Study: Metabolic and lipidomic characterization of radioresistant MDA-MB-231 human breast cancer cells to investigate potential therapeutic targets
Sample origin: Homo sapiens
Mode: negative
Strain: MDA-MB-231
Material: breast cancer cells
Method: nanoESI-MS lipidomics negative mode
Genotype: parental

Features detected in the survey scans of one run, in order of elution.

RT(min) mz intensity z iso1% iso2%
0.02 636.9 2.3e3 - - -
0.02 1000.7 2.0e3 - - -
0.02 577.5 2.8e3 - - -
0.02 538.9 5.4e3 - - -
0.02 1070.6 2.4e3 - - -
0.02 566.8 3.9e3 - - -
0.02 810.4 3.0e3 - - -
0.02 557.8 2.7e3 - - -
0.02 640.9 2.6e3 - - -
0.02 1065.5 2.5e3 - - -
0.03 539.3 4.0e3 - - -
0.03 558.4 3.7e3 - - -
0.03 817.6 3.0e3 - - -
0.03 1052.7 2.2e3 - - -
0.03 863.6 5.1e3 1 62 -
0.03 833.6 3.0e3 - - -
0.03 619.2 2.6e3 - - -
0.03 614.6 2.2e3 - - -
0.03 872.7 2.1e3 - - -
0.03 861.7 4.4e3 - - -
0.03 596.7 2.7e3 - - -
0.03 1094.6 2.1e3 - - -
0.03 615.5 4.2e3 - - -
0.04 483.2 2.4e3 - - -
0.04 620.7 2.1e3 - - -
0.04 759.6 5.3e3 - - -
0.04 807.2 5.0e3 - - -
0.04 508.5 2.9e3 - - -
0.04 1067.1 2.8e3 - - -
0.04 834.3 2.2e3 - - -
0.04 821.5 2.1e3 - - -
0.04 619.9 2.0e3 - - -
0.04 716.8 2.0e3 - - -
0.04 591.8 3.8e3 - - -
0.04 614.2 3.5e3 - - -
0.04 630.1 3.3e3 - - -
0.04 617.3 3.1e3 - - -
0.04 508.3 2.2e3 - - -
0.04 889.6 2.7e3 - - -
0.04 749.5 2.3e3 - - -
0.05 510.6 3.3e3 - - -
0.05 577.2 2.8e3 - - -
0.05 612.3 5.4e3 - - -
0.05 784.8 4.4e3 - - -
0.05 1065.4 2.9e3 - - -
0.05 775.6 2.8e3 - - -
0.05 614.7 2.5e3 - - -
0.05 1055.1 2.0e3 - - -
0.05 581.7 2.6e3 - - -
0.05 560.7 5.3e3 - - -
0.05 766.6 2.7e3 1 49 -
0.05 1068.1 2.5e3 1 89 -
0.05 592.8 2.5e3 - - -
0.05 791.6 2.4e3 - - -
0.05 913.7 2.3e3 - - -
0.05 832.9 2.2e3 - - -
0.05 658.3 2.1e3 - - -
0.05 580.1 4.6e3 - - -
0.05 820.5 2.9e3 - - -
0.05 832.8 2.7e3 - - -
0.05 632.6 2.0e3 - - -
0.05 672.3 2.0e3 - - -
0.06 510.7 3.1e3 - - -
0.06 533.0 2.5e3 - - -
0.06 1030.6 2.3e3 - - -
0.06 1086.3 2.2e3 - - -
0.06 1032.2 2.0e3 - - -
0.06 748.5 5.1e3 - - -
0.06 861.5 3.5e3 - - -
0.06 790.4 4.6e3 - - -
0.06 556.4 2.9e3 - - -
0.06 599.3 2.4e3 - - -
0.06 1038.3 2.3e3 - - -
0.06 845.5 2.0e3 - - -
0.06 613.2 4.5e3 - - -
0.06 589.8 4.2e3 - - -
0.06 509.3 4.1e3 - - -
0.06 1065.4 2.7e3 - - -
0.06 865.9 2.7e3 - - -
0.06 1061.2 2.3e3 - - -
0.06 1038.8 2.1e3 1 89 -
0.06 627.3 2.1e3 - - -
0.06 862.8 2.0e3 - - -
0.06 719.6 4.3e3 - - -
0.06 607.6 3.7e3 - - -
0.06 616.5 3.7e3 - - -
0.06 569.2 3.2e3 - - -
0.06 628.2 2.3e3 - - -
0.06 857.5 2.2e3 - - -
0.06 554.3 2.2e3 - - -
0.06 646.9 2.1e3 - - -
0.06 620.2 2.0e3 - - -
0.07 818.5 5.3e3 - - -
0.07 557.0 4.3e3 - - -
0.07 594.8 4.0e3 - - -
0.07 783.7 4.0e3 - - -
0.07 534.2 3.0e3 - - -
0.07 837.7 2.9e3 1 80 -
0.07 596.8 2.9e3 - - -
0.07 836.1 2.8e3 - - -
0.07 1088.3 2.2e3 - - -
0.07 1036.6 2.1e3 1 86 -
0.07 1042.2 2.1e3 - - -
0.07 615.2 3.4e3 - - -
0.07 746.6 2.6e3 - - -
0.07 634.1 2.6e3 - - -
0.07 631.8 2.4e3 - - -
0.07 637.1 2.0e3 - - -
0.07 718.7 3.6e3 - - -
0.08 509.1 5.3e3 - - -
0.08 618.3 3.3e3 - - -
0.08 633.6 2.1e3 - - -
0.08 760.8 4.8e3 - - -
0.08 836.5 4.2e3 - - -
0.08 834.6 3.3e3 - - -
0.08 773.5 2.2e3 - - -
0.08 1043.0 2.0e3 1 63 -
0.08 616.2 5.2e3 - - -
0.08 759.2 4.5e3 - - -
0.08 533.3 2.6e3 - - -
0.08 636.0 2.6e3 - - -
0.08 890.6 2.4e3 - - -
0.08 846.5 2.2e3 - - -
0.08 745.5 2.1e3 - - -
0.08 773.8 2.1e3 - - -
0.08 1026.6 2.0e3 - - -
0.08 558.7 5.3e3 - - -
0.08 550.2 3.7e3 - - -
0.08 809.6 3.6e3 - - -
0.08 642.3 2.5e3 1 55 -
0.08 1040.1 2.4e3 - - -
0.08 830.5 2.1e3 - - -
0.08 751.5 2.1e3 - - -
0.08 624.0 3.2e3 - - -
0.08 640.1 3.0e3 - - -
0.08 644.3 2.2e3 - - -
0.08 1013.6 2.0e3 - - -
0.09 588.4 3.4e3 - - -
0.09 582.0 3.4e3 - - -
0.09 719.6 3.2e3 - - -
0.09 619.0 3.0e3 - - -
0.09 1063.6 2.9e3 - - -
0.09 597.7 2.7e3 - - -
0.09 1061.6 2.1e3 - - -
0.09 750.5 2.7e3 - - -
0.09 722.5 2.4e3 - - -
0.09 1014.5 2.4e3 - - -
0.09 816.5 2.3e3 - - -
0.09 764.6 2.3e3 - - -
0.09 837.5 3.1e3 - - -
0.09 577.6 3.0e3 - - -
0.09 830.9 2.3e3 - - -
0.10 578.2 5.5e3 - - -
0.10 561.6 5.1e3 - - -
0.10 611.3 5.0e3 - - -
0.10 598.5 2.5e3 - - -
0.10 1055.7 2.2e3 - - -
0.10 560.7 5.2e3 - - -
0.10 833.7 3.1e3 - - -
0.10 622.1 2.9e3 - - -
0.10 640.9 2.8e3 - - -
0.10 510.3 2.8e3 - - -
0.10 831.2 2.8e3 - - -
0.10 611.7 4.9e3 - - -
0.10 806.4 3.7e3 - - -
0.10 581.5 3.2e3 - - -
0.10 1089.1 2.5e3 - - -
0.10 618.6 2.3e3 - - -
0.10 744.6 2.3e3 - - -
0.10 720.6 2.1e3 - - -
0.10 873.5 2.0e3 - - -
0.10 567.3 4.4e3 - - -
0.10 577.5 4.2e3 - - -
0.10 784.8 4.1e3 - - -
0.10 614.0 3.9e3 - - -
0.10 1086.4 3.0e3 - - -
0.10 1086.5 2.6e3 - - -
0.10 576.5 2.5e3 - - -
0.10 820.5 2.5e3 - - -
0.10 507.1 2.4e3 - - -
0.10 819.0 2.2e3 - - -
0.10 507.3 2.1e3 - - -
0.10 845.5 2.0e3 - - -
0.11 1062.8 2.4e3 - - -
0.11 621.4 2.4e3 - - -
0.11 871.7 2.1e3 - - -
0.11 816.1 2.1e3 - - -
0.11 818.4 4.6e3 - - -
0.11 606.7 4.2e3 - - -
0.11 886.3 4.1e3 - - -
0.11 612.8 3.7e3 - - -
0.11 834.5 3.6e3 - - -
0.11 888.6 3.5e3 - - -
0.11 1040.7 3.2e3 - - -
0.11 883.6 3.0e3 - - -
0.11 632.4 2.8e3 - - -
0.11 1063.2 2.6e3 - - -
0.11 568.9 2.6e3 - - -
0.11 838.5 2.1e3 - - -
0.11 625.1 2.0e3 - - -
0.11 872.3 2.0e3 - - -
0.11 718.5 4.6e3 - - -
0.11 508.9 4.4e3 - - -
0.11 762.1 3.0e3 - - -
0.11 1039.7 2.8e3 - - -
0.11 639.5 2.8e3 - - -
0.11 512.4 2.4e3 - - -
0.11 793.4 2.2e3 - - -
0.11 656.1 2.1e3 - - -
0.11 600.9 2.1e3 - - -
0.11 549.4 2.0e3 - - -
0.11 789.2 5.4e3 1 57 -
0.11 775.6 3.5e3 - - -
0.11 864.6 3.2e3 - - -
0.11 551.2 3.1e3 - - -
0.11 575.4 2.8e3 - - -
0.11 1063.1 2.4e3 - - -
0.11 1056.7 2.3e3 - - -
0.11 732.2 2.3e3 - - -
0.11 656.2 2.0e3 - - -
0.11 811.5 3.6e3 - - -
0.11 774.5 3.0e3 - - -
0.11 637.0 2.0e3 - - -
0.12 612.0 4.9e3 - - -
0.12 758.5 4.5e3 - - -
0.12 861.6 4.1e3 - - -
0.12 575.9 4.0e3 - - -
0.12 550.1 3.9e3 - - -
0.12 776.5 3.3e3 1 53 -
0.12 577.5 3.2e3 - - -
0.12 805.3 2.9e3 - - -
0.12 793.4 2.6e3 - - -
0.12 844.7 2.4e3 - - -
0.12 1095.5 2.2e3 - - -
0.12 1029.1 2.0e3 - - -
0.12 578.0 5.2e3 - - -
0.12 804.4 3.4e3 - - -
0.12 719.6 3.1e3 - - -
0.12 749.6 2.7e3 - - -
0.12 550.9 2.7e3 - - -
0.12 1065.9 2.6e3 - - -
0.12 1034.4 2.4e3 - - -
0.12 569.5 2.2e3 - - -
0.12 716.6 2.0e3 - - -
0.12 1040.4 3.4e3 - - -
0.12 642.1 2.7e3 - - -
0.12 621.1 2.3e3 - - -
0.12 618.1 3.8e3 1 59 -
0.12 1059.3 2.3e3 - - -
0.12 1088.7 2.2e3 - - -
0.12 1068.8 2.2e3 - - -
0.12 619.7 2.1e3 - - -
0.12 582.9 5.3e3 - - -
0.12 790.4 4.8e3 - - -
0.12 511.2 4.4e3 - - -
0.12 632.2 3.0e3 - - -
0.12 641.0 2.9e3 - - -
0.12 1064.8 2.9e3 - - -
0.12 832.5 2.5e3 - - -
0.13 722.5 2.5e3 - - -
0.13 766.5 2.2e3 - - -
0.13 534.6 5.2e3 - - -
0.13 606.7 4.9e3 - - -
0.13 886.4 4.6e3 - - -
0.13 579.0 3.7e3 - - -
0.13 883.7 3.1e3 - - -
0.13 862.6 2.9e3 - - -
0.13 1042.5 2.4e3 - - -
0.13 814.4 2.4e3 - - -
0.13 764.5 2.2e3 - - -
0.13 1057.7 2.2e3 - - -
0.13 1092.3 2.1e3 - - -
0.13 657.1 2.0e3 - - -
0.13 560.3 4.0e3 - - -
0.13 559.8 3.8e3 - - -
0.13 791.5 2.9e3 - - -
0.13 830.3 2.6e3 - - -
0.13 625.3 2.5e3 - - -
0.13 836.5 4.4e3 - - -
0.13 558.2 4.0e3 - - -
0.13 484.1 2.7e3 - - -
0.13 845.4 2.5e3 1 51 -
0.13 1038.4 2.2e3 - - -
0.13 1059.8 2.2e3 1 82 -
0.13 840.4 2.0e3 - - -
0.14 611.9 5.1e3 - - -
0.14 818.4 4.9e3 1 68 -
0.14 551.9 3.7e3 - - -
0.14 762.5 3.2e3 - - -
0.14 1014.5 3.2e3 1 66 -
0.14 792.5 2.8e3 - - -
0.14 744.6 2.7e3 - - -
0.14 874.7 2.1e3 - - -
0.14 1043.1 2.1e3 - - -
0.14 844.4 2.9e3 - - -
0.14 1064.3 2.8e3 - - -
0.14 1060.4 2.8e3 - - -
0.14 508.2 2.5e3 - - -
0.14 838.6 2.4e3 - - -
0.14 1039.2 2.4e3 - - -
0.14 592.1 5.1e3 - - -
0.14 758.0 4.6e3 - - -
0.14 588.1 4.5e3 - - -
0.14 538.4 4.2e3 - - -
0.14 810.4 3.4e3 - - -
0.14 540.2 3.4e3 - - -
0.14 1066.4 3.0e3 - - -
0.14 831.9 2.9e3 - - -
0.14 549.1 2.7e3 - - -
0.14 1086.4 2.4e3 - - -
0.14 637.0 2.4e3 - - -
0.14 757.4 2.4e3 - - -
0.14 835.0 3.1e3 - - -
0.14 1041.3 3.0e3 - - -
0.14 566.8 2.8e3 - - -
0.14 1013.6 2.7e3 - - -
0.14 869.7 2.1e3 - - -
0.14 809.7 3.3e3 - - -
0.14 812.4 3.3e3 - - -
0.14 619.1 2.7e3 - - -
0.14 626.6 2.6e3 - - -
0.14 623.2 2.4e3 - - -
0.14 846.4 2.2e3 - - -
0.14 1039.6 2.2e3 - - -
0.14 757.1 2.2e3 - - -
0.15 888.6 3.8e3 - - -
0.15 1062.5 2.8e3 1 70 -
0.15 642.1 2.8e3 - - -
0.15 649.2 2.5e3 - - -
0.15 859.5 2.4e3 - - -
0.15 1012.3 2.4e3 1 74 -
0.15 791.4 2.4e3 - - -
0.15 716.7 2.3e3 - - -
0.15 890.6 2.2e3 - - -
0.15 1084.9 2.0e3 - - -
0.15 831.5 3.5e3 - - -
0.15 639.9 3.2e3 - - -
0.15 749.6 2.9e3 - - -
0.15 599.1 2.6e3 - - -
0.15 508.4 2.6e3 - - -
0.15 812.6 2.5e3 1 77 -
0.15 1088.2 2.1e3 - - -
0.15 777.5 2.0e3 - - -
0.15 590.9 3.4e3 - - -
0.15 886.9 3.4e3 - - -
0.15 614.3 3.4e3 - - -
0.15 576.9 3.2e3 - - -
0.15 837.0 3.1e3 - - -
0.15 816.4 3.1e3 - - -
0.15 512.1 2.9e3 - - -
0.15 859.6 2.1e3 - - -
0.15 627.2 2.1e3 - - -
0.15 553.0 2.1e3 - - -
0.15 592.2 5.1e3 - - -
0.15 608.0 4.8e3 - - -
0.15 889.7 3.0e3 - - -
0.15 509.1 4.9e3 - - -
0.15 819.5 4.2e3 - - -
0.15 864.7 4.1e3 - - -
0.15 792.4 2.9e3 - - -
0.15 639.8 2.8e3 - - -
0.15 842.5 2.3e3 - - -
0.15 548.5 2.1e3 - - -
0.15 532.8 2.1e3 - - -
0.16 539.4 5.1e3 - - -
0.16 538.0 4.8e3 - - -
0.16 758.2 4.8e3 - - -
0.16 579.9 2.6e3 - - -
0.16 861.9 2.4e3 - - -
0.16 773.5 2.3e3 - - -
0.16 721.5 2.2e3 - - -
0.16 1064.0 2.2e3 - - -
0.16 579.7 2.1e3 - - -
0.16 779.4 2.0e3 - - -
0.16 533.0 2.6e3 - - -
0.16 762.8 2.3e3 - - -
0.16 549.8 2.2e3 - - -
0.16 612.8 3.8e3 - - -
0.16 641.9 3.7e3 - - -
0.16 551.9 3.6e3 - - -
0.16 581.1 3.6e3 - - -
0.16 885.0 3.6e3 - - -
0.16 1066.7 2.8e3 - - -
0.16 602.1 2.6e3 - - -
0.16 548.0 2.1e3 - - -
0.16 617.9 3.2e3 - - -
0.16 804.7 2.7e3 - - -
0.16 1068.3 2.7e3 - - -
0.16 588.5 2.6e3 - - -
0.16 775.7 2.6e3 - - -
0.16 1061.7 2.1e3 - - -
0.16 1088.6 2.1e3 - - -
0.17 792.6 2.2e3 - - -
0.17 616.8 3.6e3 - - -
0.17 864.4 2.8e3 - - -
0.17 774.5 2.7e3 - - -
0.17 580.2 4.1e3 - - -
0.17 552.4 3.4e3 - - -
0.17 624.2 3.2e3 - - -
0.17 1068.0 3.0e3 - - -
